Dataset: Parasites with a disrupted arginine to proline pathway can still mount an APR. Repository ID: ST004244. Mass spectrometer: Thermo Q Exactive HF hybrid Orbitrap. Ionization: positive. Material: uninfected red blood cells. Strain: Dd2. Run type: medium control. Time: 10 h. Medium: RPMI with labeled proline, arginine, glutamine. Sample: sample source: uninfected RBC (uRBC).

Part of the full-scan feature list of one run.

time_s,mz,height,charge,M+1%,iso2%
466,259.902,4.1e5,-,-,-
466,342.860,3.3e6,1,4,22
466,280.839,1.3e6,-,-,-
466,578.770,1.1e6,1,9,39
466,516.749,4.0e5,-,-,-
466,174.896,3.6e6,-,-,-
466,364.800,1.3e6,-,-,-
466,662.731,7.4e5,-,-,-
466,234.834,5.2e5,-,-,-
466,746.693,4.7e5,-,-,-
467,510.783,3.6e6,-,-,-
467,512.781,1.3e6,-,-,-
467,448.761,7.7e5,-,-,-
467,532.723,4.1e5,-,-,-
467,528.755,2.6e6,-,-,-
467,594.744,1.7e6,1,7,38
467,214.850,1.7e6,-,-,-
467,678.705,1.1e6,-,-,-
467,762.666,6.3e5,1,18,64
467,278.869,5.6e5,-,-,-
467,382.772,4.5e5,-,-,-
467,296.813,1.3e6,-,-,-
467,778.640,8.1e5,-,-,-
467,210.882,6.3e5,-,-,-
467,680.703,5.1e5,1,15,32
467,530.753,4.3e5,-,-,-
467,298.811,4.1e5,-,-,-
468,294.843,1.6e6,-,-,-
468,546.727,6.2e5,-,-,-
468,780.638,5.7e5,-,-,-
468,462.765,5.5e5,-,-,-
468,72.710,4.0e5,-,-,-
468,245.954,2.1e6,-,-,-
468,694.679,1.4e6,1,9,55
468,376.806,1.3e6,1,7,19
468,195.977,1.1e6,-,-,-
468,380.774,1.1e6,-,-,-
468,710.653,7.0e5,-,-,-
468,712.651,5.4e5,-,-,-
468,225.970,5.3e5,-,-,-
468,464.735,4.7e5,-,-,-
468,374.808,3.5e6,-,-,-
468,610.718,2.1e6,1,10,53
468,207.998,2.0e6,-,-,-
468,626.692,1.3e6,1,9,59
468,126.921,6.5e5,-,-,-
469,252.045,2.3e6,1,11,5
469,130.050,1.8e6,-,-,-
469,100.076,1.7e6,-,-,-
469,153.077,6.2e5,-,-,-
469,329.915,3.3e6,1,10,-
469,207.998,3.1e6,1,6,-
469,195.977,1.7e6,1,5,15
469,413.876,1.3e6,1,10,29
469,429.850,1.2e6,-,-,-
469,497.838,1.0e6,1,8,-
469,646.288,8.7e5,1,33,15
469,120.066,8.6e5,-,-,-
469,513.812,8.1e5,-,-,-
469,581.799,6.9e5,1,12,39
469,102.055,6.6e5,-,-,-
469,597.773,6.1e5,1,11,47
469,228.989,5.5e5,-,-,-
469,397.902,5.4e5,-,-,-
469,565.825,4.7e5,-,-,-
469,431.848,4.4e5,-,-,-
469,74.096,1.7e6,-,-,-
470,347.887,1.2e6,-,-,-
470,153.077,7.7e5,-,-,-
470,245.954,3.8e6,-,-,-
470,207.998,3.4e6,1,6,-
470,130.050,2.3e6,1,5,-
470,313.941,9.8e5,1,9,-
470,331.913,7.2e5,-,-,-
470,112.896,7.1e5,-,-,-
470,481.864,6.3e5,1,11,32
470,564.323,4.9e5,-,-,-
470,499.836,4.2e5,-,-,-
470,181.962,5.5e5,-,-,-
470,100.076,1.7e6,-,-,-
470,84.044,8.3e5,-,-,-
470,180.003,4.2e5,-,-,-
471,229.980,7.5e5,-,-,-
471,192.910,1.1e6,-,-,-
471,181.962,1.9e6,-,-,-
472,207.998,1.9e6,-,-,-
472,560.311,1.8e6,1,25,4
472,196.170,1.6e6,-,-,-
472,106.050,1.1e6,-,-,-
472,522.355,1.5e6,1,24,-
473,510.355,3.7e6,1,30,4
473,181.962,3.4e6,1,4,14
473,333.910,5.9e5,1,6,26
473,317.936,4.5e5,-,-,-
473,532.337,4.2e5,1,29,-
473,265.923,4.0e5,-,-,-
473,349.884,3.9e5,-,-,-
473,150.112,1.5e6,1,8,-
473,106.050,1.4e6,1,6,-
473,165.988,1.4e6,1,4,8
473,158.027,1.3e6,-,-,-
473,141.000,5.0e5,-,-,-
474,106.050,1.6e6,-,-,-
474,188.068,1.0e6,1,8,8
474,242.925,2.0e6,-,-,-
474,150.112,1.6e6,-,-,-
474,102.128,8.9e5,-,-,-
474,180.904,7.8e5,-,-,-
474,478.835,4.4e5,-,-,-
474,74.096,3.3e6,-,-,-
474,158.922,9.0e5,-,-,-
475,118.065,4.5e5,-,-,-
475,174.938,5.1e5,-,-,-
476,212.852,2.0e6,-,-,-
476,144.982,4.6e5,-,-,-
476,497.343,2.6e6,1,16,-
476,518.322,1.2e6,1,27,-
476,106.951,9.7e5,-,-,-
476,102.128,8.7e5,-,-,-
476,105.110,6.2e5,-,-,-
476,207.998,4.4e5,-,-,-
477,74.096,3.5e6,-,-,-
477,100.076,2.5e6,-,-,-
477,158.922,8.8e5,-,-,-
477,124.087,8.0e5,-,-,-
477,618.256,4.3e5,-,-,-
477,144.982,4.8e5,-,-,-
478,74.096,3.6e6,-,-,-
478,180.904,8.9e5,-,-,-
478,90.977,8.2e5,-,-,-
478,246.170,5.6e5,-,-,-
478,187.225,1.1e6,-,-,-
478,174.896,1.1e6,-,-,-
478,102.128,9.9e5,-,-,-
479,148.060,1.9e6,-,-,-
479,124.087,7.5e5,-,-,-
479,142.948,4.7e5,-,-,-
479,124.087,8.0e5,-,-,-
479,165.967,6.8e5,-,-,-
480,74.096,3.7e6,1,5,-
480,118.065,4.6e5,-,-,-
480,74.096,3.4e6,1,6,-
480,158.027,1.2e6,-,-,-
480,149.993,5.3e5,-,-,-
480,165.967,9.8e5,1,5,14
480,144.982,5.6e5,-,-,-
481,90.055,1.4e6,-,-,-
481,102.128,9.1e5,-,-,-
482,258.899,2.0e6,-,-,-
482,74.096,3.7e6,-,-,-
482,158.027,1.1e6,-,-,-
483,195.080,6.5e5,1,9,6
483,142.948,4.4e5,-,-,-
483,124.923,1.2e6,-,-,-
483,120.102,8.4e5,-,-,-
483,90.977,6.7e5,-,-,-
483,158.922,6.4e5,-,-,-
483,90.091,5.0e5,-,-,-
483,100.076,2.5e6,-,-,-
483,84.911,1.1e6,-,-,-
483,195.080,6.5e5,1,9,6
483,482.360,6.3e5,1,27,5
483,86.909,5.0e5,-,-,-
483,384.394,3.9e5,1,24,-
484,120.102,9.6e5,-,-,-
484,141.000,5.6e5,-,-,-
484,198.185,3.4e6,-,-,-
484,520.316,5.4e5,-,-,-
485,196.170,2.4e6,-,-,-
485,383.004,2.3e6,1,10,-
485,148.060,1.6e6,-,-,-
485,398.978,1.6e6,-,-,-
485,192.003,6.5e5,-,-,-
485,450.992,6.3e5,1,11,16
485,207.977,5.5e5,-,-,-
485,466.966,4.8e5,-,-,-
485,308.090,4.0e5,-,-,-
485,278.058,4.7e5,-,-,-
486,591.072,2.1e6,1,19,30
486,240.103,2.0e6,-,-,-
486,367.030,1.5e6,1,12,8
486,521.168,1.1e6,1,17,13
486,278.061,7.0e5,-,-,-
486,86.060,5.5e5,-,-,-
486,351.057,5.5e5,-,-,-
486,281.055,5.1e5,-,-,-
486,537.142,2.6e6,1,16,13
486,553.116,2.1e6,1,17,18
486,575.098,1.9e6,1,18,20
486,240.106,1.9e6,-,-,-
486,559.124,1.0e6,1,19,19
486,370.164,8.9e5,1,12,-
486,737.284,4.4e5,1,35,-
487,100.076,2.4e6,-,-,-
487,284.163,1.5e6,1,15,5
487,131.118,4.2e5,-,-,-
488,371.159,5.6e5,-,-,-
488,485.027,4.0e5,-,-,-
488,155.043,9.2e5,-,-,-
488,76.039,7.4e5,-,-,-
